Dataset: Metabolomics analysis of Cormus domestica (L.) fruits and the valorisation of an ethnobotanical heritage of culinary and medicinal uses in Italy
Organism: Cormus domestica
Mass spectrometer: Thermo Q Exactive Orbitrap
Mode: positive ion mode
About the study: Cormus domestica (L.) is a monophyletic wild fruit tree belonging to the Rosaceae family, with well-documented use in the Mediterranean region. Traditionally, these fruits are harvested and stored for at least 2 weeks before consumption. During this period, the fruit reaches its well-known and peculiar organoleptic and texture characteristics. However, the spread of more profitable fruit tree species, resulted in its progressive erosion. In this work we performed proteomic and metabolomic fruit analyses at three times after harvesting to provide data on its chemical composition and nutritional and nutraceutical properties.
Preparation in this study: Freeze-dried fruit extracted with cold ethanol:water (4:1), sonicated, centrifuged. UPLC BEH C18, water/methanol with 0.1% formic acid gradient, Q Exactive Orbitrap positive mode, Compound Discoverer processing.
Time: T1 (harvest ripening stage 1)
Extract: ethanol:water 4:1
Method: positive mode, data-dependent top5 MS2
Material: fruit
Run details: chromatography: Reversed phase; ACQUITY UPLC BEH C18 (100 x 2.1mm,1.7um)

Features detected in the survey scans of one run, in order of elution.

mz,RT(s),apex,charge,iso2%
133.0302,761,5.7e5,-,-
548.5033,762,5.0e6,1,-
294.9387,762,4.0e6,-,-
576.5347,762,2.8e6,1,-
475.4143,762,1.6e6,-,-
560.5034,762,1.3e6,-,-
107.0490,762,9.0e5,-,-
89.1153,762,7.8e5,-,-
382.8723,762,7.4e5,-,-
128.1431,762,7.0e5,-,-
473.3444,762,5.2e5,-,-
770.8502,763,5.0e5,-,-
631.4696,763,2.4e6,1,-
610.5403,763,8.6e5,-,-
313.2733,763,5.8e5,-,-
217.1043,764,2.0e6,-,-
162.9914,764,1.1e6,-,-
141.9583,764,1.1e6,-,-
337.2719,764,5.4e5,-,-
202.1799,764,4.9e5,-,-
157.0833,765,4.6e6,-,-
149.0230,765,1.8e6,-,-
103.1309,765,1.4e6,-,-
852.6526,765,1.2e6,1,-
211.0937,765,1.1e6,-,-
216.9224,765,1.0e6,-,-
197.1144,765,6.7e5,-,-
430.9134,766,3.2e6,-,-
657.4846,766,1.0e6,-,-
116.9899,767,5.9e5,-,-
172.9871,767,6.2e5,-,-
676.5847,769,1.6e6,1,-
551.4427,770,8.1e5,-,-
603.5316,770,6.6e5,-,-
75.0997,770,1.2e6,-,-
187.0575,770,8.5e5,-,-
236.9067,770,6.6e5,-,-
183.0988,770,5.6e5,-,-
203.0588,770,5.2e5,-,-
116.9815,771,7.9e5,-,-
304.8942,771,7.2e5,-,-
84.0806,771,5.7e5,-,-
384.8711,771,5.3e5,-,-
149.0063,772,9.3e5,-,-
185.1146,773,5.1e6,-,-
269.1356,773,5.3e5,-,-
129.0520,774,5.7e6,-,-
129.0300,774,2.0e6,-,-
155.1039,774,6.4e5,-,-
245.0782,774,5.6e5,-,-
448.8628,774,1.3e6,-,-
245.1146,774,7.9e5,-,-
170.9574,774,6.8e5,-,-
629.5471,774,6.8e5,-,-
242.9253,774,6.0e5,-,-
356.9090,775,3.0e6,-,-
168.9956,775,1.6e6,-,-
135.0385,775,1.2e6,-,-
183.0625,775,7.5e5,-,-
133.0395,775,6.1e5,-,-
201.1095,777,2.5e6,-,-
141.0884,777,1.1e6,-,-
302.1442,778,2.3e6,-,-
859.6409,778,2.0e6,1,20
879.7402,778,2.0e6,1,27
380.8755,778,1.5e6,-,-
486.8668,778,6.5e5,-,-
169.0467,778,5.8e5,-,-
139.0633,778,5.4e5,-,-
255.1200,778,5.0e5,-,-
149.0054,778,1.5e6,-,-
143.0357,778,7.1e5,-,-
281.0481,779,3.3e6,-,-
139.0728,779,9.0e5,-,-
193.0832,779,5.8e5,-,-
133.0023,779,5.4e5,-,-
349.1831,779,5.0e5,-,-
315.8866,779,4.9e5,-,-
246.8977,780,1.8e6,-,-
170.0962,780,6.1e5,-,-
87.0826,780,5.2e5,-,-
184.9731,781,4.2e6,-,-
119.0188,781,3.7e6,1,-
119.0551,781,2.9e6,-,-
866.6681,781,2.1e6,1,-
441.8202,781,1.3e6,-,-
248.8965,781,1.2e6,-,-
144.0324,781,1.2e6,-,-
913.7457,781,8.8e5,1,-
108.0806,781,7.9e5,-,-
174.0609,781,7.9e5,-,-
510.8333,781,5.6e5,-,-
223.1300,781,5.0e5,-,-
152.9469,781,6.0e6,-,-
142.0348,781,5.9e6,-,-
151.0449,781,4.8e6,-,-
105.0395,781,4.6e6,-,-
137.0657,781,3.2e6,1,-
161.0293,781,3.2e6,-,-
236.0713,781,1.7e6,-,-
